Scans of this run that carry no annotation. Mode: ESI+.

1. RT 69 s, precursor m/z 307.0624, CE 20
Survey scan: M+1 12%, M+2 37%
Peak m/z,Relative intensity
136.046,100
137.049,7
44.049,6
224.009,6
184.057,6
246.962,5
114.065,5
98.917,5
195.999,5
40.962,5
128.068,5
185.961,4
205.999,3
231.036,3

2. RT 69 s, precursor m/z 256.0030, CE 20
Peak m/z,Relative intensity
152.974,100
83.019,80
116.997,74
159.017,72
177.025,68
56.964,56
57.032,51
136.045,49
177.053,44
114.064,41
194.997,40
154.968,22
63.930,11
64.089,11

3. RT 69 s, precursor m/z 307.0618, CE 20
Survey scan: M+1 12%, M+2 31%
Peak m/z,Relative intensity
136.047,100
80.947,30
187.987,11
43.017,8
118.917,7
164.927,7
194.004,6
56.964,6
191.001,6
152.011,6
230.053,5
112.899,5
84.080,5
127.047,5

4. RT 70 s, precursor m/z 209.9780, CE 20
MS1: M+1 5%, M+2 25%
Peak m/z,Relative intensity
43.018,100
193.002,75
156.881,14
166.870,14
179.944,14

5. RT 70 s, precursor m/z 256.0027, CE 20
Peak m/z,Relative intensity
83.019,100
142.947,100
116.999,71
153.957,69
136.930,68
136.050,62
58.066,57
134.961,55
239.075,54
55.979,49
214.973,48
136.959,45
47.014,14
50.015,14

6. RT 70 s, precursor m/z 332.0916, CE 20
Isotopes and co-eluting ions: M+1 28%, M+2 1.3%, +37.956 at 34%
Peak m/z,Relative intensity
40.961,100
136.046,84
314.084,68
180.892,54
332.088,44
235.016,40
211.069,37
297.060,35
314.973,32
201.933,30
276.129,30
221.022,24
242.098,16
68.088,9

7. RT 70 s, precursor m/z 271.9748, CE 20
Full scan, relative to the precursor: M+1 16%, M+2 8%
Peak m/z,Relative intensity
157.058,100
158.056,100
46.037,95
110.067,93
165.074,93
116.045,70
61.048,68
249.019,66
43.029,64
158.925,61
180.972,59
133.034,57
210.086,57
40.962,55

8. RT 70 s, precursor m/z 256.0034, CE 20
Peak m/z,Relative intensity
159.018,100
213.005,81
156.026,75
56.964,70
94.983,67
43.017,60
196.000,56
61.040,52
134.962,52
115.040,41
239.004,41
196.864,32
198.863,27
42.005,14

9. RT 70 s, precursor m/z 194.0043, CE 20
Peak m/z,Relative intensity
74.930,100
61.039,91
77.081,70
55.979,60
136.038,57
58.065,54
69.032,52
43.961,13
58.954,13
72.888,13
82.061,13
99.863,13
107.881,13
133.961,13

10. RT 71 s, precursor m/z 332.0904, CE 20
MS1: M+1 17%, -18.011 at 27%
Peak m/z,Relative intensity
212.839,100
136.047,95
130.084,74
164.917,70
62.984,62
132.038,55
332.091,52
273.078,46
255.080,35
296.071,29
252.086,26
257.001,26
182.888,18
314.075,15

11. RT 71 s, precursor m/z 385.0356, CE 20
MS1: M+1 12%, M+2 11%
Peak m/z,Relative intensity
158.919,100
152.019,92
46.064,28
265.921,22
154.019,22
158.944,21
160.033,20
281.905,18
289.062,18
136.047,18
142.945,18
137.068,17
188.026,17
246.053,17

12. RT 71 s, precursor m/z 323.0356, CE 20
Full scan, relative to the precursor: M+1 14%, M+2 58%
Peak m/z,Relative intensity
152.019,100
58.993,29
96.920,26
114.064,23
180.904,19
193.075,19
225.129,18
61.040,17
61.048,16
167.076,16
82.944,14
211.016,14
143.029,14
147.112,14

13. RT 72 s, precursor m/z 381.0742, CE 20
Peak m/z,Relative intensity
114.065,100
136.046,82
40.962,34
255.055,34
152.019,33
155.038,32
196.866,31
171.003,30
180.892,29
170.089,27
267.936,27
154.057,26
115.066,25
158.897,22

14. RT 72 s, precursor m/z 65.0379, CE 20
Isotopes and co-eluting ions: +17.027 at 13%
Peak m/z,Relative intensity
62.959,100

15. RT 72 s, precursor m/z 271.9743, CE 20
Peak m/z,Relative intensity
40.961,100
70.063,70
96.045,68
120.952,54
58.065,53
73.029,41
57.033,40
43.017,38
162.063,38
156.027,37
45.033,36
74.025,35
62.980,33
114.064,30

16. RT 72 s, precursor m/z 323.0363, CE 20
Peak m/z,Relative intensity
96.920,100
152.020,82
212.097,78
43.017,50
153.024,50
232.931,50
199.107,42
218.044,41
167.985,38
44.049,36
114.063,33
60.044,30
98.919,28
130.084,28

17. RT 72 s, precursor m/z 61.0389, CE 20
Peak m/z,Relative intensity
44.048,100

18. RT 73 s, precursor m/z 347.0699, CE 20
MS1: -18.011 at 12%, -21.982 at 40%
Peak m/z,Relative intensity
136.045,100
44.048,26
68.049,22
196.876,21
177.993,17
169.091,15
246.982,15
178.007,14
114.066,13
152.019,13
328.002,13
234.061,13
235.082,13
154.045,12

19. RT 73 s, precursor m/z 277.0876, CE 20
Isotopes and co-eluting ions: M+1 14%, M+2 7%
Peak m/z,Relative intensity
277.084,100
164.919,29
219.044,26
85.028,24
160.037,23
118.082,13
228.097,12
91.872,5
126.170,5
152.165,5
167.814,5
203.112,5
214.941,5
242.286,5

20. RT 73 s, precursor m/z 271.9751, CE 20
Peak m/z,Relative intensity
45.035,100
61.027,86
56.046,82
110.071,82
53.038,78
44.050,73
253.086,73
98.035,70
96.045,68
75.042,65
41.044,60
152.023,60
62.981,55
214.000,52

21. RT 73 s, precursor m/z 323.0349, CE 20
Peak m/z,Relative intensity
61.040,100
152.021,95
44.048,80
128.308,77
137.048,70
226.127,65
111.046,62
68.048,57
62.980,54
114.008,51
98.918,49
169.044,47
210.077,44
211.976,43

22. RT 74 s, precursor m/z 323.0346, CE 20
Peak m/z,Relative intensity
152.020,100
203.146,61
96.920,48
56.964,45
55.017,45
74.060,44
194.087,38
283.055,36
114.066,36
164.211,36
201.043,36
230.984,35
212.095,33
174.895,31

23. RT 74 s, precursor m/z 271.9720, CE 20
Peak m/z,Relative intensity
160.036,100
255.078,93
156.074,73
96.041,56
161.038,54
70.071,53
158.054,49
97.028,46
235.075,46
160.096,45
43.028,44
175.064,40
254.250,40
168.064,34

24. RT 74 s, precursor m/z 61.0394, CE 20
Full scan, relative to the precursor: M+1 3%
Peak m/z,Relative intensity
44.049,100

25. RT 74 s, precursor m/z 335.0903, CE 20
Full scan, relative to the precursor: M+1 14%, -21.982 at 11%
Peak m/z,Relative intensity
335.091,100
114.065,96
44.049,38
289.123,25
40.961,24
135.027,22
144.939,20
160.911,19
222.026,19
216.101,16
142.948,15
198.075,15
244.100,9
203.048,8

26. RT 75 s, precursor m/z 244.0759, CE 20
Peak m/z,Relative intensity
40.960,100
126.020,70
44.054,68
70.065,64
68.048,54
41.038,52
57.033,51
126.057,46
130.061,46
71.068,45
55.017,42
84.079,42
152.996,42
130.084,40

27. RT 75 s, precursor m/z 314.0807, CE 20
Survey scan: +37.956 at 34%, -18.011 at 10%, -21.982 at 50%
Peak m/z,Relative intensity
59.047,100
162.023,83
159.014,77
139.060,75
231.067,75
252.091,75
136.048,74
203.052,68
132.000,60
216.019,58
201.932,47
248.046,38
95.020,17
195.234,17

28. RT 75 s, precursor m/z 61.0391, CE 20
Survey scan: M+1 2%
Peak m/z,Relative intensity
44.496,100

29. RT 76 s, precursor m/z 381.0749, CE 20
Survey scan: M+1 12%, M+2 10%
Peak m/z,Relative intensity
163.020,100
40.961,90
53.039,61
219.017,59
268.089,56
346.092,52
204.056,51
203.148,50
381.072,50
141.004,49
164.927,46
211.007,45
263.071,45
136.043,43

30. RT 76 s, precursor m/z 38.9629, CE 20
Peak m/z,Relative intensity
158.681,100
41.647,90
43.717,90
56.594,90
57.543,90
59.535,90
63.953,90
64.283,90
80.802,90
84.029,90
85.619,90
90.567,90
91.534,90
130.703,90

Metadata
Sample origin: Homo sapiens
Instrument: Bruker TIMS tof MS
Study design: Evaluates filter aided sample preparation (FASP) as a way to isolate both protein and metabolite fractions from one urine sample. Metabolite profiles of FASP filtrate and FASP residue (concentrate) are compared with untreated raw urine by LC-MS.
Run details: extract: FASP filtrate; material: urine; sample source: Urine; chromatography: Reversed phase; Bruker Intensity Solo 1.8 C18-2 (2.1 × 100 mm 1.8 μm 90 Å); factor: Metabolite peak Area
Study: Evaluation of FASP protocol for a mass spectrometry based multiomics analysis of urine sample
